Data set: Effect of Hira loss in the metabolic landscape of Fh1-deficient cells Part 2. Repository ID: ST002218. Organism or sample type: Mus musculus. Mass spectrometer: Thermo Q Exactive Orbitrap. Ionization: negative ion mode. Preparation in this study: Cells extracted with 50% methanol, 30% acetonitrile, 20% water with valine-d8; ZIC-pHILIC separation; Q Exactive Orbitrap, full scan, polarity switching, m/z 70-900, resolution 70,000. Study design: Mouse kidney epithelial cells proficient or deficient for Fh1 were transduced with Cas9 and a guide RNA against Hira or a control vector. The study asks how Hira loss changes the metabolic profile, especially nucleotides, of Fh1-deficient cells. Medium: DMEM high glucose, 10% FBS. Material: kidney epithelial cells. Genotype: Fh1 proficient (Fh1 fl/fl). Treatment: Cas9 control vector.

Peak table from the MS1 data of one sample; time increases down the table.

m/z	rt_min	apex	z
224.093	1.56	1.4e5	-
283.119	1.56	1.4e5	-
205.108	1.56	1.4e5	-
105.038	1.56	1.3e5	-
173.082	1.56	1.2e5	-
231.087	1.56	1.2e5	-
163.040	1.56	1.2e5	-
195.066	1.56	1.2e5	-
149.061	1.56	1.2e5	-
211.061	1.56	1.2e5	-
312.146	1.56	1.1e5	-
233.103	1.56	9.2e4	-
111.045	1.56	8.6e4	-
184.079	1.58	7.5e5	-
156.067	1.58	4.2e5	-
201.077	1.58	3.2e5	-
153.072	1.58	2.8e5	-
187.061	1.58	2.4e5	-
170.082	1.58	2.1e5	-
142.051	1.58	1.9e5	-
523.271	1.58	1.7e5	-
199.062	1.58	1.5e5	-
296.114	1.58	1.4e5	-
229.072	1.58	1.3e5	-
282.099	1.58	1.0e5	-
84.009	1.60	5.7e5	-
310.130	1.60	4.5e5	-
184.061	1.60	4.3e5	-
394.171	1.60	4.1e5	-
389.154	1.60	3.8e5	1
217.119	1.60	3.2e5	-
244.119	1.60	3.0e5	-
157.051	1.60	2.9e5	-
366.166	1.60	2.8e5	-
243.088	1.60	1.9e5	-
187.109	1.60	1.6e5	-
311.114	1.60	1.4e5	-
242.104	1.60	1.4e5	-
267.065	1.60	1.1e5	-
271.119	1.60	1.0e5	-
268.060	1.60	9.7e4	-
306.077	1.60	9.0e4	-
240.124	1.60	8.6e4	-
208.009	1.60	8.1e4	-
140.072	1.63	8.2e5	-
176.039	1.63	7.0e5	-
80.965	1.63	5.8e5	-
165.019	1.63	3.9e5	-
201.088	1.63	2.6e5	-
147.030	1.63	2.4e5	-
117.056	1.63	2.0e5	-
189.077	1.63	1.7e5	-
173.046	1.63	1.6e5	-
329.124	1.63	1.4e5	-
372.126	1.63	1.4e5	-
245.057	1.63	9.3e4	-
174.023	1.63	9.0e4	-
217.072	1.63	8.3e4	-
115.040	1.65	1.0e6	1
187.007	1.65	6.3e5	-
205.064	1.65	3.6e5	-
183.012	1.65	1.2e5	-
146.028	1.65	1.0e5	-
146.082	1.67	1.7e5	-
425.124	1.67	1.4e5	-
119.035	1.67	1.4e5	-
183.103	1.67	1.2e5	-
144.012	1.67	1.1e5	-
143.035	1.67	1.0e5	-
424.176	1.67	1.0e5	-
119.071	1.67	9.8e4	-
219.185	1.67	9.6e4	-
219.102	1.67	8.7e4	-
281.099	1.69	9.2e5	1
456.236	1.69	1.6e5	-
240.086	1.69	1.2e5	-
254.080	1.69	1.1e5	-
614.355	1.69	8.9e4	1
100.023	1.71	1.6e5	-
300.028	1.71	1.2e5	-
308.058	1.71	9.2e4	-
808.119	1.71	8.2e4	-
296.082	1.71	8.1e4	-
88.040	1.73	2.1e5	-
429.192	1.73	1.2e5	-
564.137	1.73	1.1e5	-
298.030	1.73	8.4e4	-
375.031	1.75	1.4e5	-
196.073	1.75	1.2e5	-
94.993	1.75	1.1e5	-
73.030	1.77	5.6e5	-
144.067	1.77	1.9e5	-
137.036	1.77	1.2e5	-
203.104	1.77	1.0e5	-
377.143	1.79	2.4e5	-
177.023	1.82	1.0e5	-
78.919	1.82	1.0e5	-
164.035	1.84	1.9e5	-
93.019	1.84	1.1e5	-
174.077	1.84	8.8e4	-
139.007	1.84	8.7e4	-
190.072	1.86	8.2e5	1
130.051	1.86	4.7e5	-
216.088	1.86	1.5e5	-
128.035	1.88	8.4e5	-
116.929	1.88	3.7e5	-
146.046	1.88	1.4e5	-
312.012	1.88	1.0e5	-
106.041	1.88	8.9e4	-
170.997	1.90	6.6e5	-
118.051	1.90	2.0e5	-
203.002	1.90	1.1e5	-
215.047	1.90	8.7e4	-
98.025	1.92	6.2e5	-
160.062	1.92	4.4e5	-
259.130	1.92	2.6e5	-
355.098	1.92	1.4e5	-
219.186	1.92	1.0e5	-
85.030	1.94	6.2e5	-
206.047	1.94	3.3e5	-
250.037	1.94	1.9e5	-
109.041	1.94	1.3e5	-
154.037	1.94	1.2e5	-
83.025	1.94	1.1e5	-
290.029	1.94	8.4e4	-
128.035	1.98	7.5e5	-
166.957	1.98	8.0e4	-
75.016	2.03	2.8e5	-
217.083	2.03	1.6e5	-
272.019	2.03	1.2e5	-
75.002	2.07	2.2e5	-
108.996	2.09	9.9e4	-
77.013	2.11	6.5e5	-
125.097	2.11	1.4e5	-
141.924	2.11	9.5e4	-
766.535	2.11	9.0e4	-
172.991	2.13	1.4e5	-
169.066	2.13	1.1e5	-
75.002	2.17	4.3e5	-
75.015	2.17	2.6e5	-
75.027	2.17	1.4e5	-
74.998	2.17	8.4e4	-
115.004	2.19	1.4e5	-
244.171	2.21	1.3e5	-
211.061	2.21	8.7e4	-
219.185	2.23	1.2e5	-
128.035	2.26	9.4e5	-
98.025	2.26	6.4e5	-
73.030	2.26	6.2e5	-
103.999	2.26	5.2e5	-
194.082	2.26	9.8e4	-
170.028	2.26	8.7e4	-
85.030	2.30	5.9e5	-
98.949	2.30	2.7e5	-
100.946	2.30	9.2e4	-
94.030	2.32	8.2e4	-
112.999	2.32	8.1e4	-
219.187	2.34	1.2e5	-
102.064	2.36	4.7e5	-
219.167	2.38	1.2e5	-
148.040	2.40	8.1e5	-
188.986	2.40	7.1e5	-
75.003	2.40	1.7e5	-
135.082	2.40	1.2e5	-
279.233	2.40	9.7e4	-
75.017	2.40	9.2e4	-
429.184	2.40	8.1e4	-
293.176	2.42	9.4e5	1
281.249	2.42	5.5e5	1
87.009	2.42	5.1e5	-
75.016	2.42	2.2e5	-
444.199	2.44	1.0e5	-
253.217	2.44	8.3e4	-
241.145	2.47	3.1e5	-
177.092	2.47	1.3e5	-
261.113	2.47	8.7e4	-
285.135	2.49	6.3e5	-
778.562	2.51	1.8e5	1
746.514	2.51	1.4e5	-
747.519	2.51	1.2e5	-
303.145	2.51	1.0e5	-
221.150	2.51	9.5e4	-
239.093	2.51	9.4e4	-
790.525	2.53	4.2e5	1
844.573	2.53	2.6e5	1
262.145	2.53	1.5e5	-
342.135	2.53	1.3e5	-
804.577	2.53	1.3e5	1
872.603	2.53	1.1e5	-
806.556	2.53	1.0e5	1
330.172	2.53	9.5e4	-
818.557	2.55	9.1e5	1
238.109	2.55	8.1e5	-
763.562	2.55	4.3e5	1
764.508	2.55	2.7e5	1
100.986	2.55	2.6e5	-
816.542	2.55	1.9e5	1
806.593	2.55	1.7e5	1
748.530	2.55	1.7e5	1
842.557	2.55	1.6e5	1
761.547	2.55	1.5e5	1
885.552	2.55	1.5e5	1
766.524	2.55	1.5e5	-
870.589	2.55	1.4e5	1
788.546	2.55	1.2e5	1
854.594	2.55	9.5e4	1
286.138	2.55	9.3e4	-
776.546	2.55	8.7e4	1
524.279	2.57	4.0e5	-
386.183	2.57	3.6e5	1
135.971	2.57	3.2e5	-
848.601	2.57	2.3e5	1
235.122	2.57	1.8e5	-
722.514	2.57	1.6e5	-
868.572	2.57	1.4e5	1
750.546	2.57	1.2e5	-
137.024	2.57	1.1e5	-
207.012	2.57	8.8e4	-
167.054	2.57	8.2e4	-
582.342	2.59	6.8e5	1
500.279	2.59	6.6e5	1
114.936	2.59	5.1e5	-
584.358	2.59	4.9e5	-
117.019	2.59	4.7e5	-
381.204	2.59	4.4e5	1
480.310	2.59	3.2e5	-
105.936	2.59	2.4e5	-
116.935	2.59	2.2e5	-
307.167	2.59	1.8e5	-
219.114	2.59	1.6e5	-
269.103	2.59	1.4e5	-
448.213	2.59	1.3e5	-
760.515	2.59	1.1e5	-
109.041	2.59	9.9e4	-
225.077	2.59	9.4e4	-
107.934	2.59	9.3e4	-
139.007	2.59	8.4e4	-
154.087	2.61	8.3e5	1
436.284	2.61	5.1e5	-
478.295	2.61	4.3e5	-
554.311	2.61	4.2e5	-
227.093	2.61	3.5e5	-
152.072	2.61	2.9e5	-
542.347	2.61	2.6e5	-
260.129	2.61	2.4e5	-
252.135	2.61	2.3e5	-
265.148	2.61	2.2e5	-
194.119	2.61	1.4e5	-
193.050	2.61	1.2e5	-
238.122	2.61	1.1e5	-
157.051	2.64	9.3e5	-
162.903	2.64	7.2e5	-
174.059	2.64	6.6e5	-
226.109	2.64	6.0e5	-
110.025	2.64	4.9e5	-
571.290	2.64	4.7e5	-
116.043	2.64	4.6e5	-
171.012	2.64	4.6e5	-
522.284	2.64	4.5e5	-
619.289	2.64	4.5e5	-
131.071	2.64	4.0e5	-
397.198	2.64	3.6e5	-
524.299	2.64	3.5e5	-
281.060	2.64	3.3e5	-
223.109	2.64	3.2e5	-
224.093	2.64	2.2e5	-
405.192	2.64	2.1e5	-
215.093	2.64	1.9e5	-
79.956	2.64	1.2e5	-
317.124	2.64	1.0e5	-
199.098	2.64	9.5e4	-
181.087	2.64	8.6e4	-
241.108	2.64	8.3e4	-
114.020	2.66	9.0e5	-
187.109	2.66	7.7e5	-
153.072	2.66	7.6e5	-
146.028	2.66	7.3e5	-
188.093	2.66	7.2e5	-
378.242	2.66	6.9e5	-
174.023	2.66	6.2e5	-
177.023	2.66	6.0e5	-
448.365	2.66	5.4e5	-
99.009	2.66	5.3e5	-
156.067	2.66	4.5e5	-
111.020	2.66	4.3e5	-
283.008	2.66	4.0e5	-
131.035	2.66	3.5e5	-
180.034	2.66	3.2e5	-
143.035	2.66	3.0e5	-
159.066	2.66	2.8e5	-
328.155	2.66	2.6e5	-
181.071	2.66	2.6e5	-
142.051	2.66	2.5e5	-
170.082	2.66	2.4e5	-
158.082	2.66	2.4e5	-
185.118	2.66	1.2e5	-
96.960	2.66	1.1e5	-
199.061	2.66	1.1e5	-
161.082	2.66	1.1e5	-
125.036	2.66	1.0e5	-
173.082	2.66	9.7e4	-
169.850	2.66	9.2e4	-
98.025	2.68	6.7e5	-
194.049	2.68	6.6e5	-
137.036	2.68	2.7e5	-
202.051	2.68	2.3e5	-
207.087	2.68	1.5e5	-
267.124	2.68	1.5e5	-
173.046	2.68	1.4e5	-
185.046	2.68	1.3e5	-
122.025	2.68	1.2e5	-
187.098	2.68	1.0e5	-
217.119	2.70	4.8e5	-
254.698	2.70	1.9e5	-
112.041	2.70	1.7e5	-
258.146	2.70	1.7e5	-
150.056	2.72	1.0e6	1
345.127	2.72	7.5e5	-
166.051	2.72	4.2e5	-
406.199	2.72	3.8e5	1
379.155	2.72	3.4e5	-
138.056	2.72	1.8e5	-
194.045	2.72	1.2e5	-
190.048	2.72	1.1e5	-
219.185	2.72	1.0e5	-
122.061	2.72	9.5e4	-
201.088	2.74	4.1e5	-
426.287	2.74	1.8e5	-
372.127	2.74	1.2e5	-
158.046	2.74	1.2e5	-
162.023	2.74	1.1e5	-
267.091	2.74	1.0e5	-
103.040	2.76	3.3e5	-
136.991	2.78	2.3e5	-
221.093	2.78	1.3e5	-
211.061	2.78	1.0e5	-
117.019	2.80	3.7e5	-
411.158	2.80	1.6e5	-
159.030	2.80	1.2e5	-
204.067	2.82	3.9e5	1
219.167	2.82	8.7e4	-
255.089	2.87	2.9e5	1
187.061	2.89	1.4e5	-
160.062	2.91	8.4e5	1
98.025	2.91	6.3e5	-
252.088	2.91	2.4e5	-
186.041	2.91	1.4e5	-
128.942	2.91	9.9e4	-
133.051	2.91	8.9e4	-
244.130	2.93	9.7e4	-
117.019	2.95	4.0e5	-
379.173	2.95	9.5e4	-
111.020	2.97	8.4e5	-
402.194	2.97	4.3e5	1
218.089	2.97	9.5e4	-
407.147	2.97	8.9e4	-
442.230	2.97	8.1e4	-
281.099	2.99	8.9e5	1
179.035	2.99	8.8e5	1
148.040	2.99	7.3e5	-
73.030	2.99	6.2e5	-
429.192	2.99	6.0e5	1
132.013	2.99	4.7e5	-
240.085	2.99	4.5e5	1
456.236	2.99	4.3e5	1
298.030	2.99	2.8e5	-
88.040	2.99	2.5e5	-
451.174	2.99	1.5e5	-
219.164	2.99	1.3e5	-
223.119	2.99	1.1e5	-
670.285	2.99	8.7e4	-
318.029	2.99	8.2e4	-
459.197	3.01	3.2e5	1
146.082	3.01	2.7e5	-
107.050	3.01	2.6e5	-
300.028	3.01	2.3e5	-
219.101	3.01	1.4e5	-
262.067	3.01	1.3e5	-
254.080	3.01	9.7e4	-
277.018	3.04	4.9e5	1
640.280	3.04	1.0e5	1
88.040	3.06	2.8e5	-
175.061	3.08	1.1e5	-
363.142	3.08	9.8e4	-
369.128	3.08	8.5e4	-
347.146	3.10	3.7e5	1
103.999	3.12	4.7e5	-
180.034	3.12	2.7e5	-
249.063	3.12	1.7e5	-
144.030	3.14	3.9e5	-
100.004	3.14	8.8e4	-
94.981	3.16	9.3e5	-
110.976	3.16	2.3e5	-
180.042	3.16	9.9e4	-
272.019	3.16	8.7e4	-
206.047	3.18	2.9e5	-
83.025	3.18	1.1e5	-
73.030	3.23	5.6e5	-
196.073	3.23	3.9e5	1
377.143	3.23	2.4e5	-
